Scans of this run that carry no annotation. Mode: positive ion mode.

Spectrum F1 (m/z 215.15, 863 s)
80.22[4%]
83.06[7%]
92.80[4%]
100.22[12%]
103.06[4%]
120.86[3%]
128.36[6%]
128.99[4%]
129.86[2%]
130.98[6%]
135.12[2%]
140.88[4%]
141.80[8%]
144.93[24%]
154.87[40%]
156.81[4%]
157.83[44%]
158.69[48%]
162.54[9%]
173.55[6%]
179.08[9%]
182.83[5%]
187.46[24%]
196.98[100%]
200.73[30%]

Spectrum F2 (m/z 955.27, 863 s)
329.35[1%]
408.00[3%]
422.22[1%]
451.96[1%]
507.13[1%]
537.17[2%]
550.94[4%]
563.00[1%]
577.07[1%]
578.13[4%]
581.17[6%]
595.28[1%]
621.24[2%]
742.20[4%]
758.31[2%]
764.28[6%]
781.77[3%]
782.38[20%]
786.17[12%]
808.20[3%]
826.22[100%]
840.39[3%]
892.47[2%]
893.28[10%]
911.27[82%]
919.41[2%]
937.21[78%]

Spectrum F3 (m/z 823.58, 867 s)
503.39[5%]
550.15[6%]
560.72[6%]
561.45[17%]
562.35[13%]
563.36[7%]
564.34[11%]
565.34[5%]
595.40[8%]
596.32[13%]
690.29[10%]
691.40[13%]
692.41[22%]
693.35[8%]
699.39[9%]
700.43[13%]
704.30[9%]
705.37[48%]
706.46[21%]
715.37[11%]
716.33[12%]
723.42[8%]
737.54[10%]
748.77[9%]
749.47[25%]
750.37[19%]
751.35[30%]
752.51[12%]
763.52[23%]
764.35[100%]
765.33[41%]
766.36[14%]
779.41[5%]
790.36[21%]
791.48[10%]
821.48[8%]

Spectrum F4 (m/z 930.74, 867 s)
491.01[2%]
555.08[1%]
571.09[1%]
589.14[3%]
599.25[2%]
611.12[1%]
617.07[15%]
618.12[3%]
656.05[2%]
728.01[2%]
729.07[1%]
746.03[31%]
747.11[8%]
758.12[1%]
763.93[16%]
765.10[3%]
776.18[8%]
777.21[2%]
820.12[4%]
821.22[2%]
849.29[3%]
850.31[1%]
857.42[1%]
887.20[5%]
893.08[17%]
894.12[7%]
905.08[8%]
906.14[2%]
910.98[100%]
912.02[25%]
913.20[4%]

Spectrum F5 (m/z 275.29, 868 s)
104.89[2%]
118.73[2%]
120.89[2%]
122.94[3%]
130.76[4%]
132.91[6%]
135.01[5%]
145.00[2%]
147.05[4%]
149.13[2%]
156.86[9%]
159.05[6%]
160.95[4%]
162.84[3%]
168.99[7%]
171.00[2%]
173.02[41%]
174.95[11%]
183.05[12%]
186.21[2%]
186.96[7%]
189.10[2%]
190.94[14%]
196.94[7%]
199.06[9%]
200.87[11%]
204.97[3%]
213.03[6%]
215.16[9%]
216.91[7%]
219.06[7%]
229.28[4%]
230.93[2%]
239.12[29%]
239.98[4%]
257.07[100%]

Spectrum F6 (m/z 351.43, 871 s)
118.92[7%]
120.67[11%]
135.16[7%]
140.80[9%]
155.06[7%]
179.15[15%]
182.99[8%]
188.87[19%]
207.15[10%]
212.91[8%]
216.06[8%]
241.12[7%]
274.92[37%]
278.49[8%]
279.15[14%]
280.22[9%]
281.05[30%]
282.23[45%]
288.52[15%]
291.04[10%]
297.01[9%]
301.05[8%]
305.46[11%]
306.27[12%]
307.48[7%]
309.25[7%]
310.53[8%]
315.17[18%]
316.07[9%]
319.22[72%]
320.22[29%]
323.31[9%]
333.06[100%]
334.09[33%]
336.91[8%]
339.35[11%]

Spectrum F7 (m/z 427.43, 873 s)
191.01[6%]
246.97[8%]
278.32[10%]
297.40[7%]
299.36[5%]
301.05[10%]
302.20[6%]
310.27[8%]
311.16[6%]
315.89[12%]
317.04[7%]
324.33[7%]
334.20[13%]
334.99[15%]
337.01[9%]
340.38[7%]
348.74[8%]
350.64[6%]
351.96[25%]
353.74[11%]
354.80[12%]
367.28[10%]
370.94[6%]
377.14[16%]
383.32[8%]
385.51[22%]
391.15[40%]
392.32[11%]
395.12[37%]
399.45[11%]
400.15[8%]
408.32[20%]
409.20[100%]
410.25[23%]
418.34[13%]
427.31[23%]

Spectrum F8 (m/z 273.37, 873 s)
116.92[11%]
118.85[3%]
120.90[3%]
129.01[4%]
130.87[13%]
133.00[3%]
135.04[3%]
142.85[6%]
145.04[20%]
157.04[11%]
159.10[18%]
167.00[3%]
168.94[6%]
170.99[24%]
173.02[15%]
174.99[3%]
181.01[11%]
183.07[3%]
185.10[16%]
187.17[5%]
189.12[3%]
194.98[19%]
197.11[3%]
199.13[27%]
203.02[5%]
208.97[9%]
211.09[14%]
213.01[32%]
217.09[5%]
227.03[21%]
231.10[8%]
237.11[69%]
238.00[6%]
244.94[6%]
255.08[100%]
256.14[4%]

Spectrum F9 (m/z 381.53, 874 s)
129.05[11%]
141.90[11%]
151.04[18%]
163.06[8%]
169.21[22%]
177.08[9%]
185.00[9%]
187.22[20%]
215.07[9%]
230.47[27%]
236.07[15%]
242.12[20%]
245.19[11%]
268.99[26%]
279.12[23%]
281.89[25%]
293.17[13%]
295.06[27%]
307.20[11%]
315.29[15%]
321.39[27%]
327.33[12%]
328.30[10%]
330.23[36%]
332.59[14%]
334.15[9%]
345.02[40%]
346.15[47%]
348.71[29%]
349.45[10%]
353.14[36%]
354.28[16%]
363.09[100%]
364.49[36%]
375.61[22%]
381.40[19%]

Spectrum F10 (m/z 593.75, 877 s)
274.05[17%]
274.68[21%]
289.02[2%]
291.67[9%]
292.57[26%]
311.23[1%]
319.15[3%]
424.89[44%]
425.99[5%]
437.28[4%]
438.27[10%]
439.56[29%]
440.56[31%]
441.49[66%]
442.27[100%]
443.22[6%]
446.61[3%]
447.42[1%]
456.46[1%]
457.17[2%]
457.85[2%]
459.02[5%]
464.87[1%]
477.94[1%]
482.75[3%]
483.41[1%]
512.91[1%]
549.32[4%]
557.19[3%]
561.08[5%]
575.02[4%]
576.22[7%]
578.72[2%]
584.60[5%]
585.25[4%]
585.87[3%]

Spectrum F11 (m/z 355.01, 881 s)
120.88[30%]
144.39[16%]
148.91[32%]
166.75[58%]
174.52[24%]
175.88[19%]
181.13[15%]
182.88[15%]
184.76[53%]
203.01[25%]
210.59[16%]
216.87[19%]
232.23[18%]
246.09[15%]
259.13[14%]
262.21[27%]
273.01[16%]
280.96[20%]
284.73[23%]
293.33[19%]
295.28[50%]
296.42[33%]
299.48[17%]
300.18[16%]
302.62[21%]
304.23[14%]
319.16[100%]
322.52[15%]
323.19[74%]
326.31[16%]
336.43[45%]
337.09[75%]
340.21[18%]
344.34[26%]
346.39[17%]
355.10[20%]

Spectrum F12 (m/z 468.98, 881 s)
187.21[10%]
195.21[8%]
219.16[18%]
234.97[27%]
252.88[26%]
299.22[13%]
311.13[16%]
317.23[29%]
325.62[17%]
328.24[14%]
333.34[12%]
334.98[60%]
347.34[31%]
349.77[25%]
350.47[13%]
351.09[37%]
353.38[15%]
359.06[14%]
366.47[13%]
368.83[95%]
381.47[23%]
394.52[28%]
413.21[15%]
414.07[16%]
421.98[16%]
431.14[20%]
432.04[8%]
433.21[41%]
436.15[22%]
437.26[22%]
442.26[13%]
450.10[42%]
450.89[100%]
454.17[31%]
463.04[12%]
468.63[14%]

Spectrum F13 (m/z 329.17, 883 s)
129.87[6%]
146.91[4%]
148.86[4%]
158.90[4%]
165.00[4%]
169.01[5%]
176.88[3%]
183.91[6%]
186.01[17%]
196.88[6%]
205.01[19%]
220.98[5%]
237.15[10%]
241.46[5%]
243.37[4%]
244.86[6%]
246.19[4%]
250.67[22%]
252.91[29%]
255.07[11%]
257.06[6%]
265.89[5%]
268.84[7%]
270.05[5%]
271.15[6%]
273.17[47%]
275.27[9%]
282.95[5%]
286.13[4%]
291.09[19%]
292.95[15%]
293.91[4%]
296.86[17%]
301.25[5%]
310.64[20%]
311.24[100%]

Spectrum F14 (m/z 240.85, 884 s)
78.89[4%]
80.71[6%]
82.74[19%]
83.74[1%]
84.72[6%]
92.67[3%]
94.86[59%]
95.89[20%]
96.86[4%]
104.89[1%]
108.81[54%]
109.82[13%]
122.92[22%]
123.95[4%]
126.57[1%]
139.08[4%]
156.11[2%]
156.82[2%]
157.61[1%]
163.11[1%]
164.75[6%]
166.10[3%]
170.01[2%]
171.22[1%]
182.95[100%]
183.93[10%]
185.06[6%]
197.03[6%]
198.22[5%]
199.20[5%]
211.75[4%]
213.07[9%]
223.15[8%]
226.10[5%]
236.79[9%]

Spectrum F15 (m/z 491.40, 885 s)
156.83[5%]
257.04[26%]
258.08[2%]
275.13[2%]
311.11[2%]
321.10[2%]
355.20[3%]
357.12[21%]
358.27[3%]
373.10[46%]
374.10[6%]
375.14[6%]
376.23[1%]
391.04[100%]
392.04[10%]
396.91[1%]
414.28[1%]
455.16[1%]
459.12[4%]
473.14[9%]
474.15[1%]

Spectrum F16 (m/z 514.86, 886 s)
253.30[21%]
276.25[12%]
286.91[13%]
303.27[16%]
322.30[15%]
348.11[16%]
368.88[14%]
385.06[13%]
388.54[16%]
395.00[26%]
416.22[19%]
418.04[20%]
423.07[22%]
434.13[20%]
434.78[20%]
445.00[13%]
449.53[19%]
451.26[14%]
456.02[13%]
462.03[13%]
463.25[12%]
468.45[25%]
470.15[12%]
477.96[12%]
478.98[25%]
482.60[28%]
483.26[34%]
486.50[29%]
496.03[100%]
496.92[83%]
497.55[60%]
498.40[14%]
500.28[15%]
501.98[24%]
502.86[17%]
513.34[38%]

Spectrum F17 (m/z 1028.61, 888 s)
535.04[6%]
553.33[4%]
559.25[100%]
560.40[43%]
569.68[2%]
599.34[1%]
605.08[5%]
631.35[9%]
674.39[6%]
695.23[6%]
715.01[3%]
717.25[4%]
728.06[19%]
737.72[4%]
770.66[4%]
793.35[2%]
816.34[7%]
848.59[6%]
890.06[7%]
910.38[11%]
947.83[6%]
959.85[9%]
984.14[7%]
986.80[6%]
993.29[8%]
995.82[2%]
1009.87[5%]
1011.44[4%]

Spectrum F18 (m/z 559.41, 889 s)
168.74[1%]
188.93[1%]
198.90[12%]
210.91[2%]
228.94[2%]
240.95[3%]
252.95[2%]
270.92[100%]
271.95[8%]
288.01[1%]
345.09[3%]
523.05[1%]
538.38[2%]
539.11[16%]
541.30[3%]
542.38[1%]

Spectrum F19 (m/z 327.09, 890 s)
94.93[2%]
120.91[3%]
132.92[3%]
153.09[4%]
156.95[4%]
160.86[2%]
162.84[2%]
171.00[5%]
174.88[3%]
181.08[3%]
184.85[2%]
195.06[3%]
197.13[3%]
206.90[4%]
211.09[3%]
213.03[4%]
215.17[2%]
225.10[2%]
226.86[8%]
229.10[3%]
233.02[7%]
237.04[4%]
250.96[16%]
252.91[2%]
255.14[20%]
263.25[3%]
270.72[4%]
273.07[70%]
280.92[4%]
285.10[4%]
288.53[2%]
291.09[51%]
295.16[5%]
309.04[100%]
321.84[3%]
327.10[2%]

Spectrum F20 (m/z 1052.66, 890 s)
362.17[5%]
380.22[7%]
393.75[8%]
449.03[2%]
460.87[12%]
477.85[4%]
488.99[6%]
536.72[12%]
537.91[100%]
538.57[3%]
553.34[3%]
554.51[17%]
555.51[9%]
556.62[7%]
599.48[10%]
608.18[5%]
763.74[6%]
780.07[6%]
824.46[3%]
825.16[53%]
826.13[70%]
839.25[5%]
887.23[4%]
898.32[20%]
900.02[3%]
908.42[5%]
953.77[5%]
988.37[6%]
1009.86[13%]
1013.55[6%]
1016.28[8%]
1017.06[3%]
1020.02[14%]
1021.66[7%]
1033.30[3%]
1034.18[5%]

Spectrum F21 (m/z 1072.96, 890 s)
349.12[3%]
408.85[3%]
424.91[3%]
461.36[2%]
477.48[2%]
519.20[2%]
537.24[8%]
553.71[4%]
557.46[7%]
558.58[10%]
559.31[37%]
576.27[15%]
578.78[2%]
584.07[2%]
682.90[7%]
683.59[3%]
696.98[3%]
713.32[4%]
725.05[6%]
742.90[11%]
749.03[6%]
755.54[2%]
766.97[11%]
767.74[3%]
785.20[100%]
844.61[4%]
845.88[4%]
859.28[14%]
883.38[2%]
936.41[8%]
956.10[2%]
976.31[7%]
1027.40[3%]
1035.64[3%]
1053.75[5%]
1055.06[6%]

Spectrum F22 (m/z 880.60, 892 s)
337.43[23%]
365.55[21%]
366.49[13%]
537.27[31%]
559.33[100%]
560.39[12%]
587.00[14%]
599.77[21%]
605.28[29%]
619.10[24%]
642.58[11%]
654.48[30%]
655.10[16%]
663.31[24%]
678.47[10%]
694.34[25%]
695.55[13%]
699.86[10%]
710.48[11%]
713.34[27%]
721.34[11%]
722.52[13%]
776.19[10%]
793.41[34%]
807.41[21%]
811.06[19%]
831.10[25%]
837.06[30%]
842.42[26%]
844.35[31%]
848.07[59%]
848.83[36%]
851.92[14%]
861.12[39%]
862.46[70%]
864.74[15%]

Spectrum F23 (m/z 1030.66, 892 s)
516.22[29%]
560.14[3%]
562.58[13%]
609.14[17%]
613.67[7%]
658.51[25%]
668.73[6%]
672.97[5%]
686.13[7%]
688.43[4%]
730.22[23%]
755.67[36%]
781.30[24%]
822.44[14%]
854.37[14%]
874.84[20%]
894.26[7%]
956.38[6%]
957.25[29%]
963.13[26%]
980.22[36%]
983.12[15%]
994.21[29%]
995.10[18%]
998.01[100%]
999.52[11%]
1012.71[47%]
1013.42[13%]

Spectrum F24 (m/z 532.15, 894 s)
191.71[5%]
229.16[5%]
236.17[6%]
289.20[34%]
291.98[7%]
301.27[8%]
303.98[5%]
311.11[6%]
326.40[7%]
329.33[7%]
340.12[7%]
370.16[11%]
392.29[7%]
404.19[5%]
405.17[10%]
410.16[6%]
431.15[7%]
434.07[16%]
449.51[6%]
463.21[15%]
464.54[8%]
470.26[24%]
473.37[12%]
481.13[7%]
487.16[12%]
488.57[17%]
496.15[7%]
500.25[28%]
503.18[13%]
504.25[9%]
513.37[27%]
514.20[88%]
514.88[100%]
518.19[5%]
519.72[10%]
523.17[10%]

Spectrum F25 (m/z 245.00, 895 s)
94.89[17%]
104.98[26%]
113.09[28%]
117.01[9%]
121.15[13%]
122.44[7%]
128.84[11%]
138.68[7%]
142.56[11%]
149.20[31%]
150.50[11%]
154.69[36%]
156.10[5%]
156.81[24%]
168.04[44%]
168.94[64%]
169.84[10%]
170.75[11%]
173.43[32%]
175.09[8%]
183.09[8%]
185.01[72%]
185.78[10%]
187.20[66%]
194.98[8%]
199.32[45%]
209.00[66%]
213.14[65%]
216.88[44%]
225.16[9%]
227.14[100%]
228.03[75%]
230.16[12%]
234.81[7%]
236.05[11%]

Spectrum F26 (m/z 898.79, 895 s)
282.64[7%]
312.94[7%]
339.36[8%]
429.27[7%]
508.93[8%]
553.14[100%]
554.29[100%]
555.16[12%]
559.32[35%]
560.26[25%]
570.30[7%]
571.26[6%]
575.24[11%]
577.13[8%]
581.21[12%]
592.70[8%]
593.35[8%]
609.24[7%]
611.09[13%]
655.84[7%]
657.13[14%]
717.22[7%]
729.39[5%]
751.11[6%]
810.96[5%]
812.33[8%]
841.55[6%]
843.51[5%]
853.46[6%]
860.98[53%]
862.06[45%]
862.84[9%]
865.96[8%]
879.12[14%]
879.84[14%]
881.35[6%]

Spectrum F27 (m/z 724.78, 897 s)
385.14[12%]
385.99[8%]
386.64[5%]
391.48[5%]
395.76[6%]
396.54[8%]
403.43[8%]
462.57[4%]
483.32[10%]
494.04[4%]
525.09[5%]
588.67[7%]
595.27[10%]
595.96[5%]
607.25[10%]
610.63[4%]
637.18[18%]
638.68[5%]
643.08[11%]
644.23[23%]
645.34[82%]
653.02[5%]
661.82[4%]
664.09[10%]
666.68[8%]
669.77[11%]
680.44[100%]
681.52[54%]
686.38[10%]
687.08[37%]
688.08[31%]
688.83[10%]
689.64[5%]
692.19[5%]
706.09[20%]
707.27[22%]

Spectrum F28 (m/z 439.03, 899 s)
175.06[6%]
196.22[7%]
221.12[7%]
287.52[13%]
290.26[12%]
298.30[8%]
301.10[15%]
319.09[32%]
322.63[13%]
324.98[9%]
348.14[9%]
356.97[17%]
359.18[58%]
360.25[7%]
364.92[8%]
365.64[7%]
369.15[13%]
371.49[13%]
376.36[11%]
378.37[17%]
384.13[9%]
396.47[14%]
397.31[8%]
400.80[18%]
403.21[26%]
406.01[33%]
407.04[14%]
410.93[11%]
412.45[6%]
415.87[11%]
420.01[32%]
421.00[100%]
421.92[7%]
429.45[8%]
432.97[8%]
439.23[21%]

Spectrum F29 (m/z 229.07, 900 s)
80.65[4%]
88.05[6%]
94.94[8%]
95.97[5%]
96.89[4%]
104.79[7%]
106.95[11%]
107.72[100%]
108.39[5%]
109.00[10%]
116.63[7%]
129.95[16%]
147.13[9%]
150.95[37%]
154.88[7%]
156.83[9%]
159.12[14%]
172.20[9%]
172.99[30%]
176.00[18%]
178.60[12%]
182.55[5%]
184.20[10%]
184.99[5%]
186.77[6%]
187.99[15%]
190.03[7%]
193.92[25%]
196.91[10%]
199.02[6%]
201.11[22%]
204.11[8%]
211.05[36%]
211.92[35%]
213.85[5%]
214.97[7%]

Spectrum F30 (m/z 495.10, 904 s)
252.57[12%]
267.08[2%]
269.71[3%]
270.53[7%]
272.22[1%]
283.20[5%]
284.03[15%]
284.65[100%]
294.34[1%]
295.22[1%]
299.45[2%]
300.33[3%]
302.05[51%]
307.81[1%]
462.95[25%]

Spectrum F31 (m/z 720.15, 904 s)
339.20[2%]
357.11[3%]
385.18[2%]
545.31[1%]
557.49[1%]
563.28[13%]
581.17[71%]
599.18[100%]
599.97[1%]
655.12[2%]
683.44[1%]
684.22[6%]
701.35[4%]
702.24[41%]

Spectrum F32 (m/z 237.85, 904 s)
85.04[15%]
94.90[20%]
109.02[8%]
111.80[23%]
123.01[24%]
134.97[34%]
137.03[19%]
149.96[11%]
153.90[13%]
155.92[24%]
160.95[32%]
166.88[9%]
174.04[42%]
177.86[33%]
181.27[12%]
181.96[37%]
191.85[23%]
192.85[100%]
193.93[13%]
196.17[36%]
201.87[81%]
205.89[21%]
207.37[53%]
208.40[12%]
209.86[43%]
211.08[9%]
221.16[5%]
223.14[43%]
228.49[61%]

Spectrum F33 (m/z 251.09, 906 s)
80.65[29%]
105.83[14%]
120.90[17%]
123.13[38%]
125.75[18%]
132.98[17%]
135.04[19%]
137.98[23%]
138.78[15%]
148.67[44%]
150.72[28%]
153.04[32%]
164.81[59%]
171.72[26%]
172.88[65%]
174.98[60%]
176.86[67%]
179.08[15%]
180.97[18%]
186.51[42%]
190.26[38%]
191.24[37%]
194.51[17%]
195.44[19%]
200.87[63%]
204.74[95%]
208.11[22%]
208.86[80%]
210.00[32%]
212.81[41%]
215.25[16%]
219.20[39%]
223.11[38%]
223.77[16%]
233.13[100%]
236.41[41%]

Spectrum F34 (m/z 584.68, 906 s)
205.18[6%]
274.33[8%]
301.91[5%]
335.06[7%]
353.23[7%]
356.10[6%]
357.06[97%]
370.96[14%]
374.75[7%]
384.03[8%]
395.31[6%]
405.05[10%]
430.48[5%]
454.27[5%]
456.18[7%]
469.30[7%]
480.93[17%]
484.67[5%]
501.17[100%]
506.05[14%]
511.81[7%]
524.16[48%]
525.47[23%]
526.32[28%]
538.68[5%]
540.34[12%]
541.31[14%]
548.23[5%]
549.29[10%]
552.01[15%]
553.25[34%]
556.39[12%]
557.41[9%]
565.95[34%]
567.19[41%]
568.72[6%]

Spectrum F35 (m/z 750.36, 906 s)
319.79[27%]
415.29[58%]
420.10[26%]
441.00[26%]
461.29[30%]
499.22[40%]
501.27[65%]
520.47[37%]
522.61[30%]
530.71[58%]
548.60[42%]
549.42[35%]
555.52[29%]
563.49[32%]
579.40[29%]
581.40[76%]
582.31[45%]
594.16[29%]
610.64[30%]
639.34[39%]
661.68[39%]
680.62[55%]
692.52[37%]
699.67[49%]
705.21[35%]
706.36[54%]
707.58[28%]
712.94[25%]
713.86[38%]
717.10[100%]
718.09[34%]
719.40[47%]
730.44[29%]
731.28[79%]
732.13[53%]
733.09[73%]

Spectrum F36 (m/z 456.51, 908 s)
157.11[6%]
205.01[5%]
220.11[10%]
235.23[8%]
242.88[11%]
266.19[7%]
274.02[6%]
281.33[8%]
311.31[10%]
314.68[5%]
325.38[5%]
331.08[7%]
339.18[5%]
342.17[13%]
356.53[5%]
360.14[6%]
370.90[11%]
374.31[19%]
376.32[14%]
383.30[10%]
383.98[5%]
393.42[13%]
397.36[15%]
411.07[11%]
413.15[12%]
419.01[5%]
420.43[36%]
421.24[29%]
423.07[12%]
424.38[19%]
425.10[8%]
428.55[31%]
429.29[10%]
438.11[100%]
439.44[49%]
440.07[10%]

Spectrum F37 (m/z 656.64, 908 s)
212.93[18%]
213.77[10%]
321.17[32%]
349.30[14%]
358.22[11%]
372.42[14%]
381.05[17%]
406.65[14%]
424.78[14%]
432.19[17%]
444.37[11%]
467.10[18%]
471.25[11%]
488.20[10%]
532.21[15%]
539.02[11%]
553.15[20%]
560.87[38%]
564.29[15%]
565.35[19%]
576.04[17%]
577.53[43%]
578.51[12%]
591.25[15%]
592.34[61%]
595.55[13%]
598.33[13%]
613.37[24%]
619.34[20%]
620.05[21%]
622.22[14%]
624.08[22%]
625.27[53%]
630.73[18%]
638.20[100%]
639.19[76%]

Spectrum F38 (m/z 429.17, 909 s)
142.77[91%]
143.64[1%]
261.33[1%]
270.42[1%]
305.23[1%]
309.10[19%]
310.19[6%]
324.74[2%]
325.48[2%]
341.21[4%]
349.21[100%]
350.28[12%]

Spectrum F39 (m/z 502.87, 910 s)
273.09[100%]
274.07[94%]
469.95[3%]
470.91[1%]
482.15[11%]

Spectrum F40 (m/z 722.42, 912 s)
357.21[4%]
429.08[5%]
443.89[6%]
473.15[28%]
489.45[4%]
506.42[4%]
524.36[4%]
546.11[4%]
563.31[5%]
564.29[9%]
565.32[7%]
581.28[21%]
582.25[37%]
583.41[24%]
593.20[8%]
599.32[49%]
600.27[100%]
601.43[20%]
604.77[4%]
612.59[5%]
641.40[29%]
642.48[13%]
653.85[5%]
657.65[8%]
658.59[4%]
664.11[6%]
678.57[5%]
684.84[10%]
686.30[9%]
689.11[5%]
690.36[5%]
691.15[4%]
703.18[57%]
704.19[53%]
705.15[6%]
714.58[4%]

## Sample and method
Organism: Hyalidium penicilliforme
MS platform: LTQ Advantage Max spectrometer
This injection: method: LTQ Advantage Max
Project: Cyanobacteria, Hyalidium penicilliforme
